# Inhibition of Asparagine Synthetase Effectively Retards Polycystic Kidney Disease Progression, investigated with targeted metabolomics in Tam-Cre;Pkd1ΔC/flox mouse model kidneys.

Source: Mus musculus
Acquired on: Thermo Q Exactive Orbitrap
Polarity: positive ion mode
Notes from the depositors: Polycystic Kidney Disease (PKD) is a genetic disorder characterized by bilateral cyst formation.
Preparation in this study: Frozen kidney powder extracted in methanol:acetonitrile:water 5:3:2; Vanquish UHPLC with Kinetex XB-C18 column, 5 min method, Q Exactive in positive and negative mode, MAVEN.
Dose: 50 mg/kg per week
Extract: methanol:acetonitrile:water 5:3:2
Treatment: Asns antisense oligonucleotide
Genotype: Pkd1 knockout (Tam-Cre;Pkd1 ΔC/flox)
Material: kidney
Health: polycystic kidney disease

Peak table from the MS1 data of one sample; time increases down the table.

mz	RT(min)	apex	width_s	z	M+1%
224.465	3.99	2.3e5	3	-	-
155.987	3.99	2.1e5	2	-	-
252.401	3.99	1.6e5	3	-	-
83.536	3.99	1.4e5	5	-	-
521.343	3.99	9.6e4	3	-	-
119.528	3.99	2.2e5	7	-	-
165.994	3.99	1.3e5	7	-	-
130.979	3.99	1.0e5	4	-	-
116.524	4.00	1.5e6	4	-	-
170.985	4.00	1.3e5	10	-	-
91.028	4.00	1.3e5	8	-	-
93.004	4.00	1.2e5	2	-	-
354.932	4.00	1.2e5	4	-	-
83.038	4.00	1.2e5	3	-	-
224.992	4.00	1.1e5	7	-	-
411.522	4.00	1.0e5	2	-	-
214.004	4.00	9.5e4	4	-	-
115.527	4.00	9.4e4	7	-	-
131.023	4.00	1.7e5	1	-	-
160.984	4.00	1.1e5	5	-	-
147.984	4.00	6.8e4	2	-	-
89.011	4.01	3.3e5	4	-	-
143.959	4.01	2.2e5	2	-	-
70.013	4.01	1.3e5	10	-	-
94.547	4.01	1.1e5	5	-	-
290.913	4.01	1.1e5	2	-	-
331.915	4.01	1.0e5	4	-	-
87.510	4.01	9.4e4	2	-	-
78.500	4.01	1.6e5	3	-	-
119.536	4.01	1.4e5	3	-	-
98.016	4.02	2.5e5	4	-	-
163.991	4.02	2.2e5	3	-	-
97.969	4.02	2.1e5	3	-	-
563.555	4.02	1.5e5	5	-	-
145.986	4.02	1.5e5	2	-	-
99.015	4.02	1.4e5	6	-	-
101.012	4.02	1.2e5	4	-	-
233.470	4.02	1.1e5	3	-	-
234.460	4.02	9.5e4	3	-	-
69.495	4.02	9.4e4	4	-	-
109.516	4.02	6.9e4	1	-	-
114.517	4.02	6.5e4	1	-	-
170.488	4.03	1.3e5	3	-	-
93.004	4.03	1.2e5	2	-	-
156.994	4.03	1.1e5	5	-	-
149.988	4.03	4.4e5	4	-	-
155.987	4.03	1.7e5	2	-	-
437.980	4.03	1.4e5	2	-	-
102.128	4.03	1.1e5	9	-	-
199.000	4.03	7.1e4	3	-	-
85.076	4.04	1.4e5	3	-	-
153.998	4.04	8.7e4	2	-	-
258.886	4.04	8.5e4	1	-	-
235.960	4.05	1.3e5	2	-	-
370.355	4.05	6.6e4	1	-	-
238.462	4.05	1.2e5	4	-	-
120.526	4.05	9.7e4	4	-	-
82.022	4.05	8.8e4	6	-	-
306.892	4.05	8.3e4	2	-	-
149.940	4.05	7.9e4	13	-	-
186.956	4.06	1.1e6	3	-	-
143.959	4.06	1.7e5	2	-	-
182.980	4.06	1.7e5	3	-	-
199.975	4.06	1.6e5	3	-	-
94.546	4.06	1.5e5	8	-	-
154.994	4.06	1.4e5	4	-	-
411.522	4.06	9.3e4	3	-	-
252.401	4.06	8.0e4	3	-	-
252.937	4.06	6.8e4	3	-	-
105.516	4.06	6.8e4	2	-	-
139.018	4.06	5.6e4	2	-	-
420.545	4.06	7.1e4	4	-	-
200.990	4.06	6.9e4	4	-	-
137.964	4.06	6.0e4	4	-	-
90.507	4.06	1.4e6	4	-	-
186.981	4.06	5.9e5	9	-	-
167.013	4.06	3.1e5	9	-	-
168.484	4.06	1.4e5	4	-	-
170.961	4.06	8.5e4	8	-	-
191.962	4.07	7.1e4	6	-	-
98.060	4.07	6.7e4	5	-	-
112.023	4.07	6.6e4	2	-	-
173.959	4.07	6.4e4	9	-	-
150.988	4.07	5.9e4	3	-	-
114.961	4.07	1.0e5	2	-	-
113.029	4.08	2.2e5	5	-	-
190.993	4.08	7.9e4	18	-	-
221.994	4.08	7.8e4	11	-	-
214.004	4.08	7.6e4	10	-	-
145.990	4.08	7.0e4	4	-	-
90.507	4.09	9.7e5	8	-	-
100.014	4.09	2.2e5	5	-	-
305.998	4.09	8.4e4	2	-	-
78.500	4.09	8.2e4	4	-	-
199.949	4.09	5.6e4	4	-	-
77.999	4.09	1.5e6	2	-	-
186.956	4.09	1.4e6	2	-	-
184.985	4.09	1.3e6	1	-	-
120.026	4.09	1.0e5	1	-	-
258.886	4.09	8.3e4	12	-	-
119.536	4.09	7.8e4	2	-	-
174.957	4.09	6.9e4	3	-	-
87.081	4.09	6.8e4	2	-	-
169.086	4.09	6.4e4	5	-	-
297.917	4.09	6.2e4	1	-	-
130.979	4.09	5.8e4	7	-	-
304.892	4.10	4.0e5	15	-	-
156.976	4.10	2.0e5	10	-	-
182.981	4.10	1.2e5	2	-	-
112.020	4.10	8.6e4	2	-	-
104.031	4.10	7.4e4	5	-	-
106.520	4.10	6.6e4	2	-	-
295.871	4.10	6.0e4	8	-	-
118.030	4.10	5.8e4	3	-	-
89.003	4.10	6.8e4	5	-	-
69.495	4.10	6.4e4	1	-	-
78.999	4.10	8.8e4	3	-	-
119.028	4.10	8.3e4	5	-	-
93.004	4.10	7.2e4	5	-	-
193.999	4.10	6.2e4	6	-	-
197.992	4.11	1.4e5	9	-	-
200.991	4.11	1.1e5	8	-	-
101.096	4.11	6.4e4	2	-	-
133.530	4.11	6.2e4	3	-	-
81.521	4.11	6.8e5	8	-	-
172.996	4.11	6.8e4	4	-	-
173.978	4.11	5.4e4	2	-	-
112.528	4.12	1.5e6	1	-	-
143.959	4.12	1.2e5	4	-	-
72.937	4.12	9.2e4	2	-	-
171.034	4.12	6.2e4	9	-	-
290.913	4.12	5.2e4	6	-	-
147.971	4.13	3.4e5	11	-	-
98.016	4.13	1.9e5	3	-	-
113.966	4.13	1.1e5	3	-	-
110.025	4.13	9.1e4	4	-	-
117.935	4.13	8.4e4	10	-	-
78.501	4.13	7.3e4	3	-	-
161.494	4.13	6.5e4	6	-	-
170.469	4.13	6.5e4	3	-	-
189.980	4.13	5.8e4	2	-	-
119.528	4.13	1.7e5	4	-	-
213.946	4.13	1.1e5	1	-	-
113.961	4.13	1.1e5	7	-	-
89.011	4.13	9.0e4	8	-	-
105.520	4.14	4.8e5	7	-	-
102.509	4.14	8.9e4	5	-	-
72.937	4.14	7.1e4	7	-	-
274.901	4.14	6.4e4	1	-	-
92.014	4.14	5.5e4	2	-	-
113.029	4.14	1.5e5	3	-	-
143.959	4.14	1.2e5	1	-	-
169.998	4.14	1.0e5	17	-	-
103.050	4.14	6.4e4	3	-	-
178.975	4.14	6.0e4	11	-	-
189.008	4.14	5.2e4	12	-	-
276.897	4.15	3.2e5	19	-	-
184.989	4.15	7.1e4	3	-	-
155.107	4.15	6.4e4	6	-	-
176.972	4.15	9.6e5	9	-	-
217.998	4.15	1.4e5	13	-	-
98.016	4.15	1.3e5	1	-	-
190.004	4.15	7.9e4	5	-	-
106.520	4.15	7.6e4	3	-	-
174.957	4.15	6.3e4	10	-	-
186.956	4.15	1.5e6	4	-	-
171.993	4.15	1.3e6	8	-	-
104.542	4.15	6.8e4	8	-	-
302.896	4.16	6.7e4	9	-	-
154.986	4.16	6.6e4	3	-	-
156.966	4.17	3.4e5	17	-	-
227.983	4.17	2.3e5	15	-	-
178.991	4.17	1.7e5	16	-	-
184.986	4.17	9.2e5	1	-	-
112.520	4.17	2.4e5	4	-	-
109.516	4.18	8.1e4	13	-	-
120.526	4.18	6.0e4	5	-	-
113.035	4.18	5.3e4	5	-	-
102.034	4.18	1.4e6	2	-	-
115.964	4.18	6.2e5	1	-	-
91.505	4.18	3.6e5	9	-	-
85.076	4.18	8.1e4	2	-	-
113.029	4.19	1.2e5	4	-	-
78.999	4.19	7.6e4	5	-	-
131.035	4.19	6.5e4	3	-	-
176.972	4.19	9.4e5	1	-	-
172.996	4.19	5.9e4	6	-	-
138.980	4.19	5.4e4	8	-	-
184.986	4.19	8.7e5	2	-	-
294.863	4.19	1.1e5	18	-	-
143.959	4.20	9.5e4	2	-	-
69.994	4.20	7.1e4	8	-	-
145.035	4.20	5.4e4	14	-	-
77.999	4.21	9.0e5	1	-	-
182.990	4.21	6.4e4	2	-	-
186.956	4.21	1.5e6	1	1	5
117.028	4.21	1.1e5	3	-	-
143.959	4.21	8.6e4	3	-	-
182.980	4.21	5.6e4	2	-	-
102.034	4.22	1.0e6	1	-	-
105.520	4.22	3.9e5	3	-	-
98.016	4.22	1.4e5	5	-	-
104.542	4.22	8.0e4	4	-	-
154.995	4.23	6.3e4	4	-	-
77.999	4.23	9.4e5	1	-	-
118.528	4.24	1.3e6	5	-	-
172.956	4.24	6.9e5	2	-	-
112.520	4.24	2.1e5	2	-	-
119.517	4.24	5.5e4	2	-	-
102.034	4.24	1.0e6	3	-	-
113.029	4.24	6.8e4	1	-	-
176.972	4.25	8.7e5	3	-	-
184.986	4.25	7.0e5	3	-	-
92.522	4.25	5.5e4	4	-	-
148.977	4.25	4.5e5	14	-	-
116.962	4.25	7.8e4	5	-	-
159.969	4.26	1.3e6	6	-	-
81.521	4.26	5.5e5	4	-	-
105.520	4.26	2.8e5	11	-	-
113.029	4.26	9.5e4	5	-	-
149.988	4.27	9.8e4	9	-	-
181.996	4.27	8.4e4	6	-	-
176.972	4.27	8.6e5	4	-	-
77.999	4.27	8.2e5	1	-	-
172.996	4.27	5.8e4	5	-	-
186.956	4.28	1.2e6	4	-	-
112.528	4.28	8.7e5	7	-	-
116.524	4.28	2.6e5	7	-	-
110.023	4.28	1.4e5	3	-	-
102.034	4.29	8.5e5	3	-	-
112.520	4.29	1.7e5	3	-	-
97.515	4.29	1.4e6	12	-	-
68.993	4.29	4.3e5	2	-	-
119.029	4.29	1.3e5	2	-	-
77.999	4.30	7.0e5	2	-	-
91.028	4.31	7.6e4	20	-	-
172.956	4.31	5.6e5	2	-	-
156.991	4.32	2.7e5	12	-	-
90.507	4.32	5.2e5	1	-	-
68.993	4.33	5.0e5	2	-	-
112.018	4.33	1.3e6	1	-	-
77.999	4.33	6.2e5	3	-	-
90.507	4.33	4.9e5	1	-	-
117.028	4.34	5.2e4	5	-	-
159.969	4.35	9.7e5	3	-	-
176.972	4.35	7.4e5	2	-	-
101.012	4.35	8.4e4	2	-	-
158.003	4.36	6.2e5	1	-	-
115.964	4.36	3.8e5	2	-	-
186.956	4.37	1.1e6	1	-	-
170.469	4.37	5.8e4	16	-	-
158.003	4.37	6.4e5	3	-	-
112.528	4.37	5.8e5	5	-	-
77.999	4.37	5.5e5	5	-	-
90.507	4.37	5.2e5	7	-	-
172.956	4.37	4.7e5	2	1	6
115.964	4.38	3.0e5	4	-	-
113.029	4.38	6.1e4	2	-	-
119.029	4.40	7.3e4	2	-	-
101.012	4.40	6.6e4	10	-	-
98.016	4.41	6.5e4	6	-	-
158.003	4.41	6.3e5	2	-	-
102.034	4.41	5.8e5	12	-	-
186.956	4.42	1.2e6	4	-	-
112.520	4.42	1.3e5	5	-	-
159.969	4.44	8.1e5	3	-	-
68.993	4.44	3.0e5	12	-	-
104.107	4.45	7.0e4	3	-	-
90.507	4.48	4.6e5	15	-	-
119.029	4.49	6.8e4	3	-	-
154.990	4.50	1.4e6	6	-	-
112.520	4.50	7.2e4	8	-	-
176.972	4.51	8.3e5	8	-	-
176.972	4.55	8.4e5	4	-	-
186.956	4.56	1.3e6	9	-	-
119.029	4.58	5.4e4	10	-	-
158.964	4.59	5.8e4	2	-	-
111.020	4.60	1.5e6	9	-	-
112.520	4.61	5.6e4	5	-	-
186.956	4.69	1.4e6	9	-	-
176.972	4.69	8.5e5	9	-	-
111.020	4.75	1.1e6	15	-	-
112.520	4.76	5.4e4	2	-	-
158.964	4.80	5.6e4	3	-	-
110.522	4.84	1.4e5	8	-	-
99.014	4.95	4.2e5	1	-	-
